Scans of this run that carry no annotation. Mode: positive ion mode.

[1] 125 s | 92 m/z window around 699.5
315.217: 338
316.224: 196
331.186: 280
346.153: 489
347.159: 445
348.164: 210
561.633: 162
615.630: 134
660.360: 397
662.362: 183
663.335: 139
674.331: 165
676.331: 1000
677.335: 517
691.305: 669
692.302: 449
692.337: 135
693.305: 181

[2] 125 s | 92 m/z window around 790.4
528.951: 421
589.731: 635
597.579: 469
617.756: 433
656.774: 447
666.154: 405
668.621: 766
669.627: 474
681.553: 455
681.688: 706
701.190: 462
714.268: 722
724.685: 422
733.616: 425
745.213: 833
746.218: 1000
747.219: 572
750.679: 478

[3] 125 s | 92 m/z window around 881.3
587.628: 533
588.858: 600
648.633: 490
653.682: 632
661.651: 565
664.643: 496
669.558: 640
675.580: 571
688.684: 937
700.837: 873
706.544: 511
711.517: 513
715.633: 514
757.785: 681
792.721: 619
812.710: 470
848.479: 1000
1159.354: 468

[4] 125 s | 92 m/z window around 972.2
662.749: 573
667.615: 958
676.833: 579
695.654: 587
726.747: 1000
734.514: 905
746.546: 608
747.624: 812
771.636: 721
776.483: 620
803.629: 631
820.630: 638
862.492: 545
863.589: 545
865.526: 545
892.445: 554
892.567: 554
898.722: 556

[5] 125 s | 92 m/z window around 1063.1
651.664: 531
667.688: 470
671.669: 876
713.591: 695
731.672: 562
733.534: 423
747.604: 533
773.572: 723
782.553: 437
785.532: 546
810.513: 667
845.560: 756
871.519: 844
903.484: 391
906.479: 705
911.418: 393
943.464: 399
946.540: 1000

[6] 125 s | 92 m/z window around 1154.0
701.722: 1000
792.463: 496
799.847: 569
816.537: 647
829.573: 363
841.392: 876
849.551: 514
854.757: 515
871.631: 446
919.423: 382
928.336: 460
934.431: 385
946.365: 387
947.237: 387
974.554: 471
975.476: 708
980.068: 394
986.518: 395

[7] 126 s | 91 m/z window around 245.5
141.956: 28
149.021: 21
160.131: 114
202.013: 19
205.083: 20
206.032: 15
207.030: 66
217.106: 15
223.062: 153
224.061: 29
225.057: 22
249.049: 45
267.061: 138
268.620: 17
279.157: 23
281.049: 56
289.041: 22
293.242: 1000

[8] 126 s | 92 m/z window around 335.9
160.131: 233
161.133: 20
281.049: 186
282.048: 55
283.046: 28
293.242: 749
294.244: 112
297.080: 121
298.081: 38
299.070: 48
303.650: 17
308.088: 14
315.224: 1000
316.226: 153
317.228: 16
346.153: 23
347.157: 15
371.101: 16

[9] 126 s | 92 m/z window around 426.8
341.015: 134
346.154: 1000
347.152: 431
349.158: 524
351.159: 154
385.138: 165
388.217: 521
413.801: 176
424.740: 159
426.081: 135
429.086: 174
430.888: 151
431.213: 833
432.212: 210
435.855: 140
441.797: 165
445.118: 156
449.793: 196

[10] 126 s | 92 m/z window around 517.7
281.051: 92
371.796: 117
431.213: 363
432.223: 100
437.051: 96
439.050: 107
439.801: 106
441.059: 86
441.797: 1000
442.806: 353
443.796: 180
445.793: 395
459.821: 178
460.811: 86
461.808: 129
500.847: 142
536.241: 143
559.897: 162

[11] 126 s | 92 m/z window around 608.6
454.839: 324
456.838: 72
498.854: 146
500.845: 838
501.850: 268
502.843: 84
502.863: 62
513.891: 219
514.889: 115
516.874: 69
518.868: 96
557.902: 176
558.905: 75
559.897: 1000
560.894: 350
561.902: 143
606.302: 59
610.272: 115

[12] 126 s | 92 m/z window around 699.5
315.212: 182
315.232: 90
331.190: 127
346.153: 881
347.160: 484
348.160: 83
349.163: 167
660.358: 334
661.357: 114
661.385: 68
676.335: 1000
677.340: 305
691.299: 734
691.341: 155
692.306: 596
693.311: 159
694.303: 190
713.284: 73

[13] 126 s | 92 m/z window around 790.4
477.749: 233
530.824: 221
598.745: 300
605.766: 236
650.625: 244
659.567: 246
662.703: 247
677.745: 249
682.494: 222
711.597: 227
714.266: 256
743.209: 377
745.211: 1000
746.219: 944
747.202: 349
747.230: 376
748.227: 524
750.217: 481

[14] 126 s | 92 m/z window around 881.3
559.822: 642
584.747: 692
593.682: 661
612.751: 560
624.740: 753
647.780: 690
651.674: 1000
659.675: 581
666.729: 623
676.711: 706
683.718: 709
705.662: 640
730.592: 611
735.657: 572
799.723: 767
805.579: 642
848.446: 790
922.021: 686

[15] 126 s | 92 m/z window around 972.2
615.655: 678
685.514: 805
708.724: 728
712.659: 547
719.795: 688
733.503: 694
737.662: 650
748.384: 654
750.689: 562
755.552: 658
776.548: 1000
778.589: 858
803.804: 872
809.729: 875
837.450: 692
843.532: 695
844.577: 745
995.549: 539

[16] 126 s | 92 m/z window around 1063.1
633.847: 442
716.759: 501
731.788: 570
735.815: 381
757.790: 386
772.638: 390
792.507: 659
792.637: 461
811.593: 1000
824.628: 605
827.779: 539
830.667: 405
852.399: 478
867.699: 621
872.457: 415
892.398: 559
906.674: 352
950.740: 361

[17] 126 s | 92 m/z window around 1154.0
700.517: 604
727.608: 862
732.750: 577
780.636: 765
816.418: 1000
819.542: 784
846.478: 531
875.647: 811
882.641: 542
910.499: 459
922.324: 462
944.664: 468
945.383: 468
947.588: 750
968.484: 568
982.374: 477
1012.541: 678
1045.319: 787

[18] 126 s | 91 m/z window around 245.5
141.956: 23
149.020: 16
160.131: 117
202.011: 13
205.082: 13
207.028: 48
223.062: 122
224.061: 26
225.057: 17
249.050: 32
267.060: 113
279.155: 17
281.048: 51
282.049: 13
283.489: 26
289.040: 16
293.241: 1000
431.210: 19

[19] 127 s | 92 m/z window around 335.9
160.131: 214
161.134: 18
281.049: 131
282.049: 36
283.047: 21
293.242: 829
294.245: 131
295.246: 15
297.080: 101
298.079: 28
299.069: 31
308.086: 13
315.223: 1000
316.226: 146
317.226: 16
346.151: 25
347.159: 16

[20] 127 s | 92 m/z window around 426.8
122.080: 155
346.149: 1000
347.153: 634
349.159: 646
351.156: 249
385.135: 197
388.214: 580
405.199: 132
413.808: 146
424.736: 212
425.233: 187
429.087: 151
431.210: 799
432.215: 128
441.798: 183
445.117: 183
445.792: 156
449.785: 240

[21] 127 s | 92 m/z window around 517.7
371.788: 102
431.207: 520
432.220: 171
437.057: 190
439.058: 254
439.801: 158
441.050: 112
441.796: 1000
442.795: 424
443.798: 227
445.787: 354
445.810: 112
446.797: 122
447.789: 103
449.788: 121
459.805: 292
500.849: 186
536.239: 180

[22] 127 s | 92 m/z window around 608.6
441.794: 132
454.836: 452
455.852: 169
467.884: 109
472.852: 107
498.846: 140
499.845: 100
500.845: 1000
501.839: 227
501.863: 112
502.835: 110
502.864: 110
513.880: 117
513.896: 106
557.898: 135
559.895: 796
560.890: 311
562.891: 138

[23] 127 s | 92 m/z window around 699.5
315.215: 251
331.185: 129
346.151: 709
347.158: 384
348.161: 64
349.159: 143
351.156: 61
660.358: 322
661.360: 153
662.346: 71
676.331: 1000
677.334: 310
678.340: 66
689.299: 67
691.299: 875
692.301: 505
693.301: 135
694.312: 126

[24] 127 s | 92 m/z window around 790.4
532.674: 190
555.893: 230
680.748: 215
682.757: 215
702.198: 218
733.814: 183
743.222: 255
744.210: 449
745.216: 874
745.255: 233
746.230: 1000
747.232: 502
747.254: 317
748.221: 542
749.227: 625
750.212: 267
781.188: 178
782.227: 335

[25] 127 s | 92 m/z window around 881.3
582.608: 861
589.739: 693
604.687: 789
606.823: 791
639.711: 676
719.557: 669
722.791: 767
730.561: 675
736.727: 678
747.485: 683
754.559: 881
780.762: 797
849.464: 936
870.417: 736
870.446: 789
871.436: 1000
872.429: 737
886.397: 849

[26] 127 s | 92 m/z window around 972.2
583.807: 422
585.586: 564
591.799: 496
618.762: 652
643.763: 665
644.555: 555
646.953: 667
647.855: 593
669.713: 452
676.574: 455
689.545: 765
691.637: 459
697.722: 1000
716.407: 545
736.771: 632
739.550: 554
744.652: 477
749.464: 837

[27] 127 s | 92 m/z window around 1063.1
663.599: 565
703.516: 655
784.571: 538
785.636: 1000
786.563: 693
791.557: 772
795.632: 968
812.851: 626
820.824: 629
823.490: 591
826.570: 671
831.522: 712
870.470: 526
887.628: 736
907.555: 496
916.623: 665
924.432: 584
935.507: 587

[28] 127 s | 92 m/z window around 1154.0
778.623: 544
819.516: 399
821.700: 639
822.532: 400
824.518: 721
838.382: 404
850.302: 406
863.851: 574
867.504: 411
876.580: 413
877.777: 496
893.495: 1000
901.634: 418
907.538: 504
930.488: 765
944.549: 643
953.238: 430
965.424: 780

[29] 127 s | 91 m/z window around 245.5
141.955: 16
149.021: 11
160.131: 98
207.030: 32
217.188: 11
223.061: 94
224.059: 17
225.054: 12
249.048: 23
267.060: 85
268.619: 12
281.047: 34
283.490: 26
283.825: 16
285.127: 14
289.039: 14
293.242: 1000
431.210: 13

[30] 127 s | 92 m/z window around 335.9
160.131: 224
161.134: 16
281.048: 115
282.049: 30
283.046: 18
293.242: 881
294.244: 129
295.246: 14
297.080: 79
298.080: 20
299.067: 27
308.086: 13
315.224: 1000
316.226: 152
317.226: 24
346.151: 24
347.157: 13

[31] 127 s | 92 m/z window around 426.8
242.148: 146
341.014: 109
346.151: 1000
347.156: 442
348.159: 99
349.158: 758
351.157: 302
385.136: 181
388.215: 387
404.201: 101
405.201: 166
424.732: 349
425.233: 95
431.212: 859
432.212: 141
441.798: 136
445.121: 108
449.788: 99

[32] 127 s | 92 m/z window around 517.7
281.045: 108
371.790: 124
405.101: 92
431.211: 451
435.043: 113
437.051: 146
439.055: 218
439.803: 116
441.048: 135
441.800: 1000
442.793: 385
443.795: 284
445.794: 438
446.799: 170
459.803: 145
459.821: 100
463.807: 132
500.842: 144

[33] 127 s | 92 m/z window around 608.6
315.220: 149
439.813: 107
454.841: 390
455.850: 269
500.844: 1000
501.844: 407
502.850: 195
506.735: 92
513.889: 217
514.887: 101
518.858: 105
535.765: 95
557.899: 109
559.890: 880
560.897: 298
561.897: 151
569.243: 235
618.961: 95

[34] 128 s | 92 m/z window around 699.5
315.214: 269
331.185: 75
346.151: 871
347.158: 452
348.160: 82
349.161: 157
660.354: 396
661.361: 182
662.361: 93
676.337: 853
677.335: 270
678.340: 55
689.298: 87
690.305: 75
691.297: 1000
692.304: 682
693.308: 189
694.311: 127

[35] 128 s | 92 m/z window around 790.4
346.158: 101
593.665: 103
713.267: 175
714.284: 89
743.230: 95
744.201: 162
744.230: 128
745.216: 864
746.227: 1000
747.228: 487
748.227: 304
749.233: 145
750.228: 95
780.209: 100
781.183: 132
782.209: 104
783.185: 80
784.213: 132

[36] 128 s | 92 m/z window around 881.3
570.768: 477
580.842: 428
615.572: 440
627.617: 500
630.831: 501
641.791: 450
667.754: 430
679.743: 521
695.853: 527
696.741: 469
702.712: 1000
720.655: 536
740.518: 604
772.789: 493
809.798: 568
848.463: 452
848.492: 711
922.022: 539

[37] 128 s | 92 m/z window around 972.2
575.740: 755
614.785: 520
658.584: 718
682.516: 730
701.639: 741
722.525: 658
762.537: 579
770.411: 485
782.687: 587
783.676: 979
812.760: 598
818.494: 1000
834.624: 505
835.490: 505
845.608: 813
859.820: 769
885.535: 520
934.829: 534

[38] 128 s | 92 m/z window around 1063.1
668.941: 673
675.873: 542
693.516: 549
716.532: 558
738.624: 425
767.651: 649
793.553: 587
805.526: 443
833.784: 677
846.472: 682
872.633: 1000
907.485: 471
908.369: 628
917.322: 473
921.502: 711
946.342: 801
979.265: 407
998.494: 411

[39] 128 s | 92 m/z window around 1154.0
693.704: 439
775.346: 387
791.458: 391
792.539: 782
829.520: 1000
858.886: 489
870.587: 410
881.417: 619
882.664: 413
887.417: 497
893.521: 415
904.386: 418
915.411: 756
924.469: 422
973.602: 433
999.366: 615
1005.393: 440
1008.459: 441

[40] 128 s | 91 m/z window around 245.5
141.956: 16
149.021: 11
160.131: 110
207.030: 37
217.188: 12
223.062: 95
224.062: 22
249.049: 28
267.060: 83
268.623: 12
279.158: 13
281.049: 38
283.493: 37
283.828: 11
285.125: 39
289.042: 12
293.242: 1000
431.208: 12

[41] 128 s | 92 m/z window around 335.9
160.131: 213
161.134: 17
281.048: 110
282.049: 29
283.045: 18
293.242: 834
294.244: 126
295.246: 13
297.080: 77
298.080: 21
299.068: 27
308.084: 12
315.223: 1000
316.225: 140
317.226: 16
346.151: 25
347.156: 16

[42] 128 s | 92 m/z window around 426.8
346.151: 1000
347.155: 437
349.159: 664
350.169: 99
351.156: 196
385.134: 149
387.132: 103
388.215: 271
399.341: 115
405.203: 142
406.182: 94
424.731: 383
425.239: 194
430.888: 85
431.210: 614
432.212: 115
445.794: 137
449.791: 205

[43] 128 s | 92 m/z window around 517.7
281.050: 137
371.791: 136
431.208: 646
432.214: 125
437.055: 125
439.051: 182
439.808: 169
441.797: 1000
442.797: 507
443.794: 360
445.796: 481
446.787: 127
449.786: 111
459.805: 289
485.751: 124
536.234: 130
536.256: 128
537.233: 125

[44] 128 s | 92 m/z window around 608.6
425.127: 102
454.840: 419
468.882: 123
498.845: 127
500.845: 968
501.846: 316
502.850: 177
513.891: 254
554.756: 116
557.892: 113
559.893: 1000
559.924: 203
560.894: 562
560.922: 104
561.894: 187
569.246: 746
570.251: 257
647.377: 179

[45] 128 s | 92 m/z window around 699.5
315.217: 279
331.187: 93
346.151: 758
347.158: 444
348.164: 98
349.159: 148
660.357: 297
661.358: 170
662.342: 48
674.339: 53
676.332: 1000
677.336: 329
689.304: 70
691.298: 830
692.300: 399
692.330: 160
693.306: 179
694.306: 116

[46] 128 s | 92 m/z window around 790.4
346.159: 225
607.803: 170
657.691: 162
713.272: 300
714.277: 193
715.266: 185
716.272: 247
744.208: 228
744.232: 173
745.223: 810
746.225: 1000
746.259: 434
747.227: 567
748.205: 173
748.232: 353
750.234: 221
751.230: 229
781.197: 161

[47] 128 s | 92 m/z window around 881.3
540.688: 261
606.573: 277
610.771: 312
641.731: 320
659.718: 361
676.624: 329
676.677: 365
684.659: 331
697.718: 278
723.443: 377
725.631: 302
736.816: 343
744.218: 383
779.669: 235
848.461: 1000
850.467: 368
870.415: 311
870.439: 248

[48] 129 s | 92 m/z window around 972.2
524.726: 363
619.699: 394
649.694: 346
652.670: 607
766.576: 626
768.576: 376
775.561: 504
785.458: 476
794.491: 702
796.557: 639
812.544: 1000
815.576: 517
829.540: 587
837.545: 327
866.430: 466
869.734: 334
892.419: 406
956.281: 350

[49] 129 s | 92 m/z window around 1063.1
650.753: 589
693.649: 521
736.719: 538
758.696: 1000
762.700: 547
783.611: 554
784.586: 555
793.493: 558
797.607: 652
802.559: 561
824.459: 711
824.655: 569
854.701: 724
859.606: 484
892.402: 592
942.658: 507
976.226: 516
1044.729: 533

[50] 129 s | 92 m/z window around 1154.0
724.718: 694
773.636: 807
801.521: 501
820.472: 461
824.358: 462
825.538: 463
840.794: 841
847.486: 938
863.567: 663
866.266: 474
869.635: 570
872.606: 761
909.446: 875
927.576: 785
929.454: 589
952.385: 497
963.427: 1000
967.612: 702

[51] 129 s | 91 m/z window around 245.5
141.955: 19
149.020: 17
160.130: 106
207.030: 45
223.061: 118
224.061: 25
225.053: 22
249.050: 37
267.060: 102
279.154: 17
281.048: 43
283.491: 57
283.827: 22
285.128: 90
285.626: 25
289.042: 16
293.242: 1000
406.184: 20

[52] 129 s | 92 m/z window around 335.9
160.131: 219
161.134: 17
281.049: 132
282.050: 35
283.045: 22
293.242: 745
294.244: 105
295.247: 13
297.080: 92
298.080: 22
299.069: 34
308.085: 12
315.224: 1000
316.226: 147
317.223: 24
346.151: 34
347.156: 17
371.098: 11

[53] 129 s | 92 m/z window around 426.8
346.151: 955
347.141: 114
347.159: 214
349.157: 483
350.165: 133
351.157: 159
387.132: 112
405.209: 127
406.186: 236
413.795: 116
424.733: 658
425.234: 217
429.086: 114
431.211: 1000
432.219: 133
445.119: 106
445.796: 162
449.788: 151

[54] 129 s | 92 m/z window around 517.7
371.796: 182
430.747: 104
431.213: 418
439.806: 126
441.053: 96
441.796: 1000
442.800: 457
443.793: 272
444.799: 93
445.795: 315
446.797: 155
449.791: 91
454.834: 107
459.813: 289
463.804: 110
500.846: 161
501.852: 90
536.231: 167

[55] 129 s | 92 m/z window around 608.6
355.073: 146
454.837: 132
454.859: 95
455.837: 163
498.849: 124
500.847: 896
501.845: 284
501.867: 116
513.890: 320
514.886: 107
519.882: 107
557.893: 120
559.893: 852
560.891: 410
561.894: 141
569.244: 1000
570.245: 435
571.264: 106

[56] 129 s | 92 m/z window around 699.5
315.219: 159
331.185: 98
346.154: 684
347.159: 306
349.159: 138
351.160: 78
660.351: 257
661.353: 160
662.359: 93
674.340: 87
676.330: 1000
677.330: 144
677.354: 185
678.335: 126
691.300: 781
692.303: 409
693.324: 93
694.309: 95

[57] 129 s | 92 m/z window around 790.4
596.498: 309
600.582: 238
657.528: 274
666.555: 251
681.769: 355
700.700: 309
701.726: 322
709.644: 285
713.253: 272
714.260: 260
745.219: 873
746.224: 1000
747.225: 518
748.223: 691
749.232: 293
750.207: 280
750.227: 253
784.184: 381

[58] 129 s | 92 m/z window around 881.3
607.644: 532
637.589: 700
638.854: 623
665.149: 874
665.649: 636
670.575: 479
678.704: 602
689.776: 607
701.689: 734
731.541: 1000
792.590: 867
848.448: 718
848.460: 449
849.437: 539
849.464: 718
855.392: 451
870.464: 1000
888.360: 643

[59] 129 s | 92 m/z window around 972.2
568.706: 786
650.562: 747
653.674: 749
670.813: 664
710.475: 781
717.658: 785
727.618: 791
739.066: 996
740.446: 797
745.556: 1000
757.680: 706
763.569: 810
797.604: 621
840.417: 531
901.322: 550
908.377: 662
914.330: 554
924.326: 557

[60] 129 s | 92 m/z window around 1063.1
638.781: 474
667.737: 388
724.700: 404
739.454: 340
744.404: 342
745.502: 342
748.601: 377
769.565: 347
802.380: 354
810.749: 713
814.469: 1000
814.607: 571
825.742: 647
873.448: 370
876.641: 371
891.016: 374
940.365: 460
955.777: 387

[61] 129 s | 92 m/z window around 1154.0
716.772: 560
745.701: 685
757.856: 614
766.492: 964
806.573: 712
815.334: 716
850.727: 731
854.500: 651
873.822: 659
880.412: 744
894.515: 1000
916.611: 422
937.689: 683
940.340: 427
959.523: 432
978.922: 436
982.986: 437
987.469: 438

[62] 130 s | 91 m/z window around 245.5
136.073: 43
141.956: 35
160.130: 105
207.029: 78
223.062: 203
224.061: 43
225.057: 25
249.051: 57
267.061: 177
268.623: 31
281.048: 71
283.491: 69
285.126: 314
285.628: 79
289.040: 28
293.242: 1000
406.182: 61
431.210: 25

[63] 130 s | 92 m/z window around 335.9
160.131: 185
161.134: 15
281.048: 198
282.050: 56
283.047: 32
293.241: 702
294.244: 100
297.079: 158
298.080: 45
299.069: 51
308.086: 18
315.223: 1000
316.225: 148
317.225: 19
346.152: 17
347.158: 14
355.065: 14
371.099: 17

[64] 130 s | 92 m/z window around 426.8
346.153: 816
347.157: 305
349.154: 220
371.793: 144
404.201: 142
404.788: 149
406.183: 798
417.799: 134
424.731: 526
425.229: 286
430.885: 162
431.211: 1000
432.212: 193
432.889: 142
441.799: 216
445.110: 152
445.795: 169
449.789: 227

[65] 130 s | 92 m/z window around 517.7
281.051: 141
367.796: 98
371.794: 180
431.208: 510
432.212: 109
439.059: 164
439.799: 178
441.795: 1000
442.800: 390
443.798: 337
445.791: 518
446.797: 148
447.790: 96
459.808: 299
461.821: 151
463.808: 185
500.847: 160
536.234: 240

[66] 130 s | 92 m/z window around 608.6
406.774: 54
452.846: 51
454.837: 160
455.851: 51
500.849: 270
501.846: 115
502.844: 81
513.888: 91
514.897: 70
525.750: 49
557.895: 74
559.896: 571
560.901: 181
561.894: 107
569.244: 1000
570.252: 285
571.251: 121
591.231: 129

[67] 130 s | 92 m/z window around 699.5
315.226: 247
346.148: 577
347.166: 156
349.154: 174
538.172: 162
561.612: 172
588.876: 169
590.633: 198
636.759: 198
660.349: 283
661.359: 179
670.763: 150
676.334: 1000
677.331: 196
677.371: 151
691.299: 879
692.296: 267
692.331: 198

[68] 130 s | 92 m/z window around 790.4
526.855: 445
607.602: 637
645.150: 547
655.710: 938
659.522: 442
675.649: 504
678.097: 505
681.113: 899
689.629: 565
690.588: 509
699.103: 512
706.646: 687
722.536: 463
733.922: 583
745.181: 823
746.232: 1000
750.650: 531
752.688: 709

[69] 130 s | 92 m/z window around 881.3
580.523: 517
673.771: 418
675.811: 530
680.509: 504
694.872: 424
696.707: 510
712.538: 688
721.564: 576
728.472: 521
731.713: 812
754.663: 471
772.517: 537
780.593: 450
820.428: 737
848.446: 906
848.481: 1000
849.453: 594
870.429: 760

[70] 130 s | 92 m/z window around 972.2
645.135: 562
651.714: 635
669.643: 644
699.389: 731
716.672: 555
743.513: 452
777.632: 463
784.646: 620
793.870: 389
801.691: 391
804.450: 470
821.619: 594
830.526: 478
835.560: 400
836.541: 400
837.428: 480
908.368: 1000
924.374: 630

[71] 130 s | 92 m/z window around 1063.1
688.875: 560
725.750: 539
726.539: 431
762.596: 442
787.621: 524
801.736: 604
804.056: 454
810.754: 531
815.400: 457
816.559: 571
832.362: 692
839.746: 618
847.572: 931
848.331: 621
886.652: 476
900.457: 1000
905.536: 642
923.571: 607

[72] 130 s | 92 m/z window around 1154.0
725.450: 504
848.474: 1000
858.919: 823
872.574: 553
882.427: 834
896.454: 467
920.495: 568
941.588: 479
952.563: 482
954.382: 482
959.409: 483
965.659: 485
980.347: 782
981.429: 489
986.518: 490
1002.474: 494
1048.433: 505
1086.256: 514

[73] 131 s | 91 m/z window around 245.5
136.074: 118
141.956: 52
160.131: 84
207.030: 149
223.062: 386
224.063: 71
246.153: 67
249.050: 93
267.061: 334
279.157: 53
281.049: 133
283.490: 102
285.128: 1000
285.628: 284
286.130: 97
293.241: 883
406.182: 169
431.211: 56

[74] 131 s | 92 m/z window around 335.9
160.131: 210
281.049: 414
282.050: 128
283.046: 74
293.242: 710
294.245: 116
297.081: 312
298.080: 82
299.065: 116
300.063: 19
301.134: 18
305.007: 17
308.087: 43
315.223: 1000
316.226: 155
317.228: 17
355.067: 32
371.099: 42

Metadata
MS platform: TripleTOF 6600
